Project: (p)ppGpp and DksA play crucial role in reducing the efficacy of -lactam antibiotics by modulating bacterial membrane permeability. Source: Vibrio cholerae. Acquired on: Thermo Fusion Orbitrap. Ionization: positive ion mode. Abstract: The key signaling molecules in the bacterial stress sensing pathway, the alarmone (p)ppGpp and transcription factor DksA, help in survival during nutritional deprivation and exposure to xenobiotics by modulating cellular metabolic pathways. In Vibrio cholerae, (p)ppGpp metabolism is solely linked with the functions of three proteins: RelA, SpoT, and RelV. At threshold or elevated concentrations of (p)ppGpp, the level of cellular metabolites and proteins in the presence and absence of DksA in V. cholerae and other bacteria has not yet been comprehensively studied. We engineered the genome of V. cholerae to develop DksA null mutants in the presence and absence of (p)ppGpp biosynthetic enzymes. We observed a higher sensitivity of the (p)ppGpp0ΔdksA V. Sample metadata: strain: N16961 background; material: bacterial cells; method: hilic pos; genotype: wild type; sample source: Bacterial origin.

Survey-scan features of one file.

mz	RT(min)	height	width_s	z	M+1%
187.0268	7.36	7.9e4	11	-	-
404.9732	7.36	7.9e4	11	-	-
567.9484	7.36	7.9e4	9	-	-
270.9775	7.36	7.8e4	14	-	-
645.4346	7.36	7.5e4	9	2	103
322.9703	7.36	7.0e4	11	-	-
467.1022	7.36	6.8e4	14	-	-
269.2575	7.36	6.8e4	11	-	-
185.1149	7.36	6.3e4	12	-	-
555.0000	7.36	5.9e4	9	-	-
649.9518	7.36	5.3e4	7	-	-
532.4627	7.36	5.0e4	7	-	-
105.0555	7.36	4.7e4	12	-	-
637.9711	7.39	9.1e4	7	-	-
486.9764	7.39	8.9e4	11	-	-
576.4786	7.39	8.3e4	9	-	-
631.0046	7.39	8.0e4	7	-	-
763.9441	7.39	7.9e4	9	-	-
502.9713	7.39	7.4e4	12	-	-
568.9796	7.39	6.4e4	9	-	-
794.9237	7.39	6.3e4	11	-	-
868.9604	7.39	6.1e4	11	-	-
598.9690	7.39	6.0e4	11	-	-
527.9782	7.39	5.9e4	7	-	-
598.9901	7.39	5.8e4	9	-	-
680.9722	7.39	4.5e4	11	-	-
498.9571	7.39	4.2e4	9	-	-
857.9280	7.39	3.8e4	9	-	-
882.9551	7.42	8.6e4	11	-	-
535.4770	7.42	8.6e4	9	-	-
858.9946	7.42	8.2e4	9	-	-
268.9580	7.42	7.6e4	11	-	-
328.9543	7.42	7.2e4	12	-	-
186.9718	7.42	6.2e4	11	-	-
563.9333	7.42	6.2e4	12	-	-
705.9572	7.42	5.7e4	11	-	-
104.9818	7.42	4.9e4	12	-	-
564.9460	7.42	4.9e4	11	-	-
270.9124	7.42	4.8e4	16	-	-
186.8464	7.42	4.7e4	12	-	-
104.9297	7.42	4.1e4	12	-	-
215.1254	7.45	9.6e4	21	-	-
520.9196	7.45	9.6e4	14	-	-
438.9164	7.45	8.9e4	16	-	-
742.9104	7.45	8.6e4	12	-	-
542.9277	7.45	8.5e4	14	-	-
520.9455	7.45	6.2e4	14	-	-
340.8822	7.48	7.5e4	5	-	-
258.9358	7.48	5.8e4	7	-	-
186.9120	7.48	5.1e4	7	-	-
284.8892	7.48	3.7e4	9	-	-
215.2230	7.51	8.1e4	252	-	-
308.8504	7.51	8.1e4	7	-	-
218.9174	7.51	3.3e4	9	-	-
310.8475	7.51	3.1e4	7	-	-
220.9414	7.51	3.0e4	7	-	-
284.8633	7.51	2.8e4	5	-	-
348.8429	7.51	2.5e4	7	-	-
454.8331	7.51	1.9e4	5	-	-
372.8300	7.51	1.9e4	7	-	-
390.8534	7.51	1.7e4	5	-	-
242.8786	7.53	7.0e4	9	-	-
266.8657	7.53	6.7e4	12	-	-
202.8860	7.53	3.3e4	12	-	-
296.3061	7.53	2.9e4	41	-	-
306.8582	7.53	2.8e4	9	-	-
300.8372	7.53	2.7e4	9	-	-
394.2895	7.53	2.3e4	188	-	-
244.8757	7.53	2.3e4	7	-	-
350.8480	7.53	2.0e4	7	-	-
326.8218	7.53	1.7e4	12	-	-
376.2595	7.53	1.6e4	160	-	-
302.8344	7.53	1.6e4	11	-	-
430.7886	7.53	1.5e4	5	-	-
366.8089	7.53	1.5e4	7	-	-
408.8068	7.53	1.4e4	7	-	-
384.7802	7.53	1.2e4	12	-	-
328.8660	7.53	1.1e4	7	-	-
470.8069	7.53	1.0e4	7	-	-
320.8005	7.53	9.9e3	7	-	-
268.8639	7.53	9.5e3	14	-	-
129.1387	7.53	9.1e3	274	-	-
242.9045	7.53	8.9e3	18	-	-
202.8920	7.53	8.6e3	27	-	-
200.8939	7.56	5.5e4	21	-	-
180.9040	7.56	5.0e4	34	-	-
324.8244	7.56	4.4e4	11	-	-
258.8525	7.56	4.4e4	18	-	-
340.7983	7.56	2.7e4	23	-	-
316.8112	7.56	2.6e4	14	-	-
276.8187	7.56	2.5e4	27	-	-
318.8085	7.56	1.6e4	12	-	-
234.8913	7.56	1.6e4	36	-	-
382.7827	7.56	1.5e4	11	-	-
260.8498	7.56	1.5e4	16	-	-
364.8427	7.56	1.4e4	9	-	-
334.7773	7.56	1.4e4	20	-	-
194.8729	7.56	1.3e4	14	-	-
336.7744	7.56	1.3e4	20	-	-
340.8557	7.56	1.3e4	11	-	-
322.8322	7.56	1.2e4	18	-	-
302.8423	7.56	1.2e4	14	-	-
366.8218	7.56	1.0e4	23	-	-
358.8216	7.56	9.6e3	9	-	-
386.8246	7.56	9.6e3	9	-	-
284.8377	7.56	8.4e3	30	-	-
380.7908	7.56	8.2e3	12	-	-
218.8599	7.59	2.8e4	36	-	-
111.0554	7.59	2.5e4	92	-	-
300.8631	7.59	2.1e4	16	-	-
148.0605	7.59	1.5e4	89	-	-
122.9246	7.59	1.0e4	37	-	-
486.7809	7.59	8.7e3	9	-	-
302.8604	7.59	8.5e3	16	-	-
118.0686	7.59	7.2e3	30	-	-
96.9219	7.62	4.9e4	121	-	-
282.8396	7.62	3.5e4	36	-	-
278.8158	7.62	1.8e4	20	-	-
238.8626	7.62	1.4e4	21	-	-
334.7824	7.62	1.4e4	32	-	-
171.0216	7.62	1.0e4	7	-	-
112.9798	7.62	9.8e3	7	-	-
212.8441	7.62	9.6e3	32	-	-
400.7542	7.62	8.6e3	14	-	-
318.8346	7.62	6.6e3	39	-	-
153.0910	7.62	6.5e3	9	-	-
358.9801	7.65	2.6e4	146	-	-
271.1307	7.65	2.1e4	128	-	-
332.7851	7.65	1.7e4	37	-	-
138.0663	7.65	1.7e4	112	-	-
297.0582	7.65	1.3e4	154	-	-
342.7958	7.65	1.1e4	25	-	-
312.7952	7.65	9.8e3	34	-	-
374.7955	7.65	9.8e3	25	-	-
356.8296	7.65	8.4e3	16	-	-
416.7283	7.65	7.5e3	30	-	-
399.1446	7.65	7.2e3	23	-	-
337.3143	7.65	6.2e3	11	-	-
131.1180	7.68	5.1e4	67	-	-
216.8679	7.68	2.9e4	181	-	-
156.0768	7.68	2.9e4	89	-	-
98.9189	7.68	1.9e4	90	-	-
254.8365	7.68	1.7e4	51	-	-
350.7566	7.68	1.1e4	80	-	-
298.8710	7.68	1.1e4	27	-	-
195.1227	7.68	9.2e3	21	-	-
476.7312	7.68	8.0e3	23	-	-
256.8339	7.68	7.6e3	28	-	-
236.8835	7.68	7.1e3	11	-	-
564.7555	7.68	6.7e3	20	-	-
297.3094	7.68	6.6e3	16	-	-
402.7987	7.68	6.4e3	16	-	-
127.1231	7.71	4.3e4	50	-	-
348.0704	7.71	1.7e4	76	-	-
358.7697	7.71	9.5e3	32	-	-
414.7308	7.71	9.1e3	39	-	-
270.8027	7.71	8.8e3	21	-	-
354.7458	7.71	7.4e3	21	-	-
344.7352	7.71	7.3e3	18	-	-
376.7749	7.71	6.9e3	18	-	-
518.7290	7.71	6.6e3	46	-	-
158.9220	7.74	3.0e4	60	-	-
148.6567	7.74	2.3e4	55	-	-
352.7484	7.74	1.5e4	34	-	-
350.7512	7.74	1.3e4	36	-	-
276.8239	7.74	1.3e4	51	-	-
360.9781	7.74	1.1e4	162	-	-
115.0503	7.74	1.1e4	229	-	-
199.1917	7.74	1.0e4	60	-	-
382.7960	7.74	8.3e3	21	-	-
452.3218	7.74	6.5e3	14	-	-
174.0873	7.74	6.1e3	28	-	-
274.8265	7.77	3.2e4	37	-	-
298.8136	7.77	2.2e4	89	-	-
294.7899	7.77	2.1e4	51	-	-
348.7591	7.77	1.7e4	51	-	-
252.8575	7.77	7.3e3	32	-	-
552.6611	7.77	6.7e3	25	-	-
392.7669	7.77	6.4e3	39	-	-
452.7049	7.77	6.3e3	30	-	-
502.7552	7.77	6.2e3	14	-	-
83.0605	7.80	2.6e4	298	-	-
368.7224	7.80	1.7e4	78	-	-
366.7250	7.80	1.6e4	62	-	-
152.8883	7.80	1.6e4	57	-	-
316.8370	7.80	1.5e4	43	-	-
141.1387	7.80	9.5e3	12	-	-
218.8660	7.80	7.5e3	82	-	-
296.7874	7.80	7.2e3	16	-	-
426.6811	7.80	7.2e3	20	-	-
576.6876	7.80	7.0e3	20	-	-
450.7077	7.80	6.7e3	14	-	-
260.8577	7.80	6.5e3	18	-	-
230.8101	7.80	6.1e3	69	-	-
356.7722	7.83	2.2e4	34	-	-
484.2542	7.83	7.5e3	108	-	-
492.7052	7.83	7.4e3	28	-	-
220.8574	7.83	6.7e3	25	-	-
196.8779	7.86	6.4e4	107	-	-
198.8760	7.86	1.2e4	55	-	-
